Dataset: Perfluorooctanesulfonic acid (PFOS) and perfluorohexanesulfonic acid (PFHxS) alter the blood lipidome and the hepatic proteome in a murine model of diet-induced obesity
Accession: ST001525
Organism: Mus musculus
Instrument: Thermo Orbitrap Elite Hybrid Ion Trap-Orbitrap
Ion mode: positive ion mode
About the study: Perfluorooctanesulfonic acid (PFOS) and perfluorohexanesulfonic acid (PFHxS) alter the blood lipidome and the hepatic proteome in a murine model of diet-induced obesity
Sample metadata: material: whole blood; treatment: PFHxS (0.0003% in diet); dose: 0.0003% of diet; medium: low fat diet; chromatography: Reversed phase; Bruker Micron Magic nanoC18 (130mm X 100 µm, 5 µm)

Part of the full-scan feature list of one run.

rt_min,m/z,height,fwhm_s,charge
0.15,451.215,7.7e3,22,-
0.22,350.251,1.0e4,22,-
0.30,415.194,9.4e3,22,-
0.30,403.194,7.8e3,17,-
0.30,435.220,7.4e3,17,-
0.37,385.184,9.1e3,18,-
2.62,566.285,2.7e3,25,-
2.62,350.202,2.5e3,18,-
2.62,366.196,2.4e3,16,-
2.62,408.207,1.9e3,16,-
2.62,391.173,1.6e3,16,-
2.62,366.160,1.4e3,16,-
2.70,355.172,8.2e3,20,-
2.70,385.183,4.1e3,25,-
2.70,473.235,4.0e3,25,-
2.70,407.189,3.8e3,20,-
2.70,368.024,3.7e3,20,-
2.70,350.187,3.4e3,20,-
2.70,379.171,3.0e3,25,-
2.70,403.193,2.7e3,25,-
2.70,394.213,2.7e3,25,-
2.70,371.168,2.6e3,20,-
2.70,407.116,2.4e3,25,-
2.70,359.167,2.3e3,20,-
2.70,351.142,2.3e3,20,-
2.70,478.233,2.2e3,22,-
2.70,357.152,2.0e3,20,-
2.70,439.142,1.9e3,26,-
2.70,423.081,1.8e3,16,-
2.70,413.178,1.7e3,20,-
2.70,382.227,1.7e3,16,-
2.70,434.208,1.7e3,20,-
2.70,441.209,1.6e3,20,-
2.70,423.162,1.5e3,16,-
2.70,443.225,1.4e3,20,-
2.70,482.954,1.4e3,16,-
2.70,415.112,1.4e3,20,-
2.70,407.035,1.4e3,16,-
2.77,543.131,9.2e3,30,1
2.77,357.072,6.7e3,13,-
2.77,465.026,6.3e3,22,-
2.77,363.162,6.1e3,22,-
2.77,353.092,5.9e3,17,-
2.77,376.945,4.8e3,22,-
2.77,459.009,3.9e3,17,-
2.77,372.973,3.0e3,17,-
2.77,418.001,2.8e3,16,-
2.77,367.120,2.8e3,17,-
2.77,451.214,2.6e3,25,-
2.77,351.060,2.6e3,17,-
2.77,374.996,2.6e3,16,-
2.77,504.037,2.5e3,20,-
2.77,425.287,2.5e3,29,-
2.77,361.147,2.3e3,16,-
2.77,373.183,2.2e3,22,-
2.77,386.007,2.2e3,17,-
2.77,497.147,2.1e3,25,-
2.77,374.042,2.1e3,16,-
2.77,705.183,2.1e3,27,-
2.77,368.888,2.0e3,20,-
2.77,434.118,1.9e3,27,-
2.77,394.082,1.9e3,15,-
2.77,379.136,1.8e3,20,-
2.77,585.132,1.8e3,17,-
2.77,467.136,1.8e3,17,-
2.77,401.178,1.7e3,20,-
2.77,382.904,1.7e3,16,-
2.77,383.167,1.7e3,16,-
2.77,413.052,1.6e3,17,-
2.77,375.178,1.6e3,16,-
2.77,397.132,1.6e3,15,-
2.77,468.938,1.6e3,20,-
2.77,442.870,1.6e3,20,-
2.77,437.126,1.5e3,15,-
2.77,456.887,1.5e3,17,-
2.77,439.044,1.5e3,20,-
2.77,371.204,1.5e3,16,-
2.77,440.907,1.4e3,20,-
2.77,454.922,1.4e3,17,-
2.77,387.163,1.4e3,16,-
2.77,571.023,1.4e3,15,-
2.77,649.381,1.4e3,22,-
2.77,363.090,1.3e3,15,-
2.77,469.328,1.3e3,22,-
2.77,605.355,1.3e3,17,-
2.77,353.594,1.2e3,15,-
2.81,392.024,8.5e3,22,1
2.81,376.974,7.1e3,20,-
2.81,468.102,6.3e3,39,-
2.81,357.009,4.6e3,34,-
2.81,362.930,4.0e3,17,-
2.81,509.147,3.5e3,22,-
2.81,639.171,3.0e3,22,-
2.81,415.985,2.9e3,20,-
2.81,485.358,2.9e3,20,-
2.81,557.094,2.9e3,43,1
2.81,495.063,2.8e3,29,-
2.81,351.015,2.5e3,13,-
2.81,488.988,2.5e3,18,-
2.81,577.040,2.0e3,20,-
2.81,482.971,1.8e3,22,-
2.81,428.855,1.7e3,24,-
2.81,520.848,1.5e3,20,-
2.81,366.962,1.4e3,11,-
2.81,514.889,1.3e3,11,-
2.81,606.881,1.2e3,18,-
2.81,652.833,1.1e3,16,-
2.81,498.020,1.1e3,15,-
2.81,534.863,1.1e3,20,-
2.81,431.034,1.1e3,22,-
2.88,382.991,2.9e3,22,-
2.88,678.182,2.5e3,20,-
2.88,506.832,1.8e3,28,-
2.88,578.851,1.7e3,22,-
2.88,601.001,1.6e3,16,-
2.88,566.799,1.5e3,20,-
2.88,492.817,1.5e3,27,-
2.88,592.866,1.5e3,16,-
2.88,518.884,1.5e3,13,-
2.88,580.814,1.3e3,13,-
2.88,564.835,1.3e3,21,-
2.88,504.869,1.3e3,20,-
2.88,486.858,1.2e3,21,-
2.88,555.052,9.7e2,20,-
2.88,546.825,9.2e2,21,-
2.88,426.891,9.2e2,20,-
2.88,589.133,8.7e2,22,-
2.91,871.180,8.7e3,18,-
2.91,873.177,5.1e3,15,1
2.91,516.130,2.7e3,22,-
2.91,1013.316,2.3e3,28,1
2.91,892.272,1.8e3,13,1
2.91,663.132,1.8e3,22,-
2.91,515.144,1.8e3,20,-
2.91,657.115,1.5e3,22,-
2.91,801.224,1.4e3,15,-
2.91,422.002,1.4e3,15,-
2.91,552.783,1.3e3,18,-
2.91,372.058,1.3e3,15,-
2.91,437.052,9.2e2,13,-
2.91,730.811,8.7e2,11,-
2.91,826.799,6.4e2,9,-
2.95,596.171,1.8e3,22,-
2.95,527.999,1.4e3,18,-
2.95,825.185,1.1e3,16,-
2.95,720.790,8.1e2,16,-
2.95,541.138,8.0e2,10,-
2.95,532.809,7.1e2,14,-
2.99,834.220,1.1e4,12,1
2.99,1072.307,1.1e4,12,1
2.99,1146.325,6.3e3,12,1
2.99,776.232,5.5e3,13,1
2.99,998.288,5.4e3,12,1
2.99,1220.344,5.2e3,12,1
2.99,924.269,3.8e3,12,1
2.99,436.089,3.1e3,15,1
2.99,865.267,3.0e3,12,1
2.99,1055.296,2.9e3,12,-
2.99,1077.262,2.3e3,16,1
2.99,762.198,1.9e3,12,-
2.99,702.213,1.3e3,13,1
2.99,431.092,1.3e3,20,-
2.99,1151.281,1.1e3,12,1
2.99,628.195,1.0e3,14,-
2.99,472.843,1.0e3,17,-
2.99,1225.300,9.5e2,11,1
2.99,707.168,8.9e2,12,-
2.99,635.126,8.5e2,11,-
3.03,776.580,4.3e3,9,-
3.03,864.266,3.3e3,14,-
3.03,1054.296,2.5e3,9,-
3.03,839.175,2.3e3,21,1
3.03,1294.363,2.0e3,12,1
3.03,781.187,1.9e3,21,1
3.03,1003.243,1.2e3,16,1
3.03,908.237,1.1e3,11,-
3.03,869.222,8.4e2,13,-
3.03,1369.383,6.5e2,10,-
3.03,374.036,6.1e2,11,-
3.07,684.203,5.5e3,24,1
3.07,469.099,5.3e3,17,1
3.07,414.270,3.1e3,13,-
3.07,542.120,2.8e3,34,-
3.07,684.255,2.8e3,21,-
3.07,543.117,2.2e3,25,-
3.07,490.853,2.0e3,17,-
3.07,599.179,1.7e3,17,2
3.07,680.205,1.6e3,16,2
3.07,564.074,1.5e3,29,-
3.07,601.087,1.3e3,11,1
3.07,929.225,1.2e3,14,-
3.07,759.222,1.1e3,21,-
3.07,1008.360,1.1e3,11,-
3.07,667.229,1.0e3,23,-
3.07,1175.369,9.0e2,16,-
3.07,706.774,8.0e2,16,-
3.07,691.187,7.9e2,16,-
3.07,596.132,7.4e2,10,-
3.07,481.154,7.2e2,10,-
3.07,406.953,6.5e2,12,-
3.07,624.236,6.4e2,10,-
3.10,462.147,1.1e4,14,1
3.10,615.139,2.3e3,27,1
3.10,483.076,2.2e3,17,-
3.10,522.203,2.1e3,27,-
3.10,527.069,1.7e3,15,-
3.10,360.150,1.3e3,23,-
3.10,550.820,1.2e3,16,-
3.10,565.071,1.0e3,29,-
3.10,507.084,1.0e3,51,-
3.10,846.308,9.8e2,17,-
3.10,354.873,8.3e2,16,-
3.10,689.158,7.1e2,10,-
3.10,596.673,6.7e2,14,-
3.10,923.285,6.4e2,11,-
3.10,649.219,6.2e2,8,-
3.14,506.086,1.5e3,39,-
3.17,577.126,7.3e3,43,1
3.17,579.106,3.9e3,56,1
3.17,428.891,1.2e3,10,-
3.17,507.102,8.0e2,30,-
3.17,357.049,6.8e2,127,-
3.19,430.888,2.6e3,14,-
3.19,595.154,2.0e3,47,1
3.19,522.135,1.9e3,127,1
3.19,434.882,1.4e3,10,-
3.19,652.145,7.5e2,39,-
3.22,1037.270,9.9e3,19,1
3.22,963.251,4.6e3,23,-
3.22,965.250,3.3e3,19,1
3.22,725.164,8.4e2,28,-
3.22,533.191,6.2e2,24,-
3.24,1111.288,5.2e3,20,1
3.24,889.233,2.8e3,31,1
3.24,741.195,2.4e3,45,1
3.24,1260.327,1.9e3,22,1
3.24,669.174,1.0e3,30,1
3.24,1334.346,8.1e2,17,1
3.26,799.183,5.5e3,20,1
3.26,1185.307,4.8e3,18,1
3.26,668.176,1.4e3,43,-
3.26,391.284,1.2e3,75,-
3.26,651.145,1.1e3,38,-
3.26,653.124,1.0e3,46,-
3.29,964.252,4.0e3,20,-
3.29,505.087,3.7e3,202,-
3.29,448.116,2.6e3,138,-
3.29,1259.326,1.5e3,22,-
3.29,447.124,1.4e3,69,-
3.29,374.097,9.3e2,46,-
3.34,1333.346,7.3e2,18,-
3.36,667.176,2.6e3,50,-
3.36,449.114,1.1e3,87,-
3.36,431.068,8.6e2,51,-
3.36,821.209,7.3e2,25,-
3.36,894.257,6.4e2,13,-
3.39,447.099,1.5e3,44,-
3.41,373.081,1.1e3,67,-
3.44,352.896,6.7e2,7,-
3.44,521.118,6.5e2,37,-
3.48,430.888,4.2e3,14,-
3.48,432.885,4.0e3,9,-
3.48,428.891,2.4e3,9,-
3.48,434.882,2.3e3,7,-
3.51,542.121,7.9e2,19,-
3.51,452.870,6.7e2,6,-
3.59,376.820,2.5e3,8,-
3.59,722.864,1.8e3,5,-
3.59,732.775,1.6e3,12,-
3.59,602.914,1.4e3,7,-
3.59,486.859,1.2e3,5,-
3.59,468.867,1.2e3,12,-
3.59,611.763,1.2e3,7,-
3.59,518.751,9.0e2,5,-
3.59,588.817,8.6e2,13,-
3.59,622.736,8.5e2,8,-
3.59,731.713,7.0e2,7,-
3.59,507.786,7.0e2,12,-
3.59,360.855,6.6e2,8,-
3.63,398.802,1.3e3,12,-
3.63,613.182,7.5e2,33,-
3.63,398.811,6.3e2,8,-
3.65,373.105,7.1e2,43,-
3.99,854.248,1.1e3,7,-
3.99,373.104,9.8e2,34,-
3.99,1148.326,7.1e2,15,-
4.19,430.888,2.1e3,27,-
4.19,428.891,1.4e3,7,-
4.19,1041.268,6.3e2,6,-
4.19,1146.327,6.3e2,6,-
4.41,764.668,1.3e3,13,-
4.41,967.717,1.3e3,13,-
4.41,977.629,1.1e3,15,-
4.41,982.584,8.6e2,46,-
4.41,742.685,7.8e2,15,-
4.41,732.774,7.6e2,15,-
4.41,962.763,7.4e2,22,-
4.41,972.674,7.2e2,22,-
4.44,430.888,2.2e3,16,-
4.44,432.885,1.8e3,18,-
4.44,963.251,1.5e3,24,-
4.44,965.251,9.9e2,18,-
4.44,434.882,7.8e2,14,-
4.48,463.146,2.8e3,107,-
4.48,776.232,1.8e3,16,-
4.48,998.288,1.6e3,16,1
4.48,1220.345,1.5e3,20,-
4.48,1222.345,1.5e3,18,1
4.48,1185.307,1.3e3,18,1
4.48,398.241,8.0e2,19,-
4.48,778.230,7.8e2,16,-
4.48,777.584,7.2e2,10,-
4.53,610.184,1.1e4,86,1
4.53,541.121,3.6e3,83,1
4.53,834.220,2.2e3,16,1
4.53,1037.271,2.1e3,19,1
4.53,1146.326,1.9e3,16,1
4.53,1112.289,1.7e3,20,1
4.53,800.183,1.5e3,18,-
4.53,864.267,9.2e2,18,-
4.53,1296.363,8.7e2,14,-
4.53,1259.327,6.9e2,10,1
4.53,891.232,6.3e2,24,-
4.57,855.206,4.9e3,20,1
4.57,684.203,3.3e3,81,1
4.57,1072.307,2.6e3,20,1
4.57,1111.289,1.4e3,18,-
4.57,758.222,1.4e3,15,1
4.57,579.123,1.2e3,23,-
4.57,436.089,9.5e2,12,-
4.57,669.174,9.4e2,60,1
4.57,889.233,9.4e2,24,-
4.57,859.203,7.8e2,19,-
4.57,394.083,6.0e2,29,-
4.59,581.103,1.2e3,44,-
4.59,964.252,1.2e3,20,-
4.59,1294.365,7.0e2,15,1
4.62,538.162,4.6e3,87,1
4.62,1221.346,1.5e3,21,-
4.62,413.266,1.2e3,20,-
4.62,925.270,1.1e3,15,-
4.62,865.268,6.7e2,15,-
4.62,475.003,6.5e2,14,-
4.62,1041.268,6.2e2,14,-
4.64,464.143,2.3e3,121,-
4.64,615.140,1.2e3,69,1
4.64,543.118,1.1e3,88,-
4.73,527.069,8.7e2,100,-
4.75,393.083,2.0e3,161,-
4.75,447.123,1.6e3,81,-
4.77,776.580,3.1e3,7,1
4.77,790.559,2.0e3,6,-
4.77,808.570,1.4e3,4,-
4.77,806.555,1.1e3,18,-
4.82,854.229,1.0e3,16,-
4.82,502.786,6.6e2,46,-
4.82,836.219,6.0e2,16,-
4.87,470.099,6.4e2,49,-
4.90,644.718,1.5e3,91,-
4.92,742.685,7.5e2,39,-
4.92,972.674,6.6e2,23,-
4.99,817.212,7.3e3,8,1
4.99,855.207,5.7e3,9,1
4.99,799.183,2.5e3,12,-
4.99,852.230,1.7e3,12,1
4.99,1038.272,1.5e3,7,-
4.99,1111.289,1.4e3,16,-
4.99,792.575,1.2e3,20,-
4.99,777.233,7.5e2,16,-
4.99,965.251,6.8e2,11,-
5.02,801.180,1.1e3,12,-
5.04,413.266,1.2e3,12,-
5.10,391.284,1.1e3,15,-
5.13,666.700,8.3e2,20,-
5.15,523.133,7.0e2,31,-
5.15,533.191,6.5e2,13,-
5.19,371.316,8.3e2,61,-
5.19,540.159,6.3e2,20,-
5.26,414.270,6.4e2,38,-
5.31,465.143,6.1e2,30,-
5.38,431.092,7.7e2,24,-
5.49,524.768,1.6e3,25,-
5.49,404.819,1.5e3,14,-
5.49,540.733,7.9e2,32,-
5.56,852.230,1.1e3,25,-
5.68,393.298,1.6e3,13,-
5.68,808.632,6.9e2,12,-
5.90,799.183,6.1e2,18,-
5.93,824.597,6.4e2,29,-
5.93,950.563,6.2e2,12,-
5.96,432.885,2.1e3,8,-
5.96,434.882,1.1e3,9,-
5.96,874.577,9.0e2,24,-
5.96,682.665,8.6e2,27,-
5.96,852.230,6.8e2,15,-
5.96,658.672,6.6e2,15,-
5.99,704.647,1.2e3,24,-
5.99,786.649,9.0e2,31,-
5.99,830.613,6.8e2,45,-
6.01,710.664,9.1e2,46,-
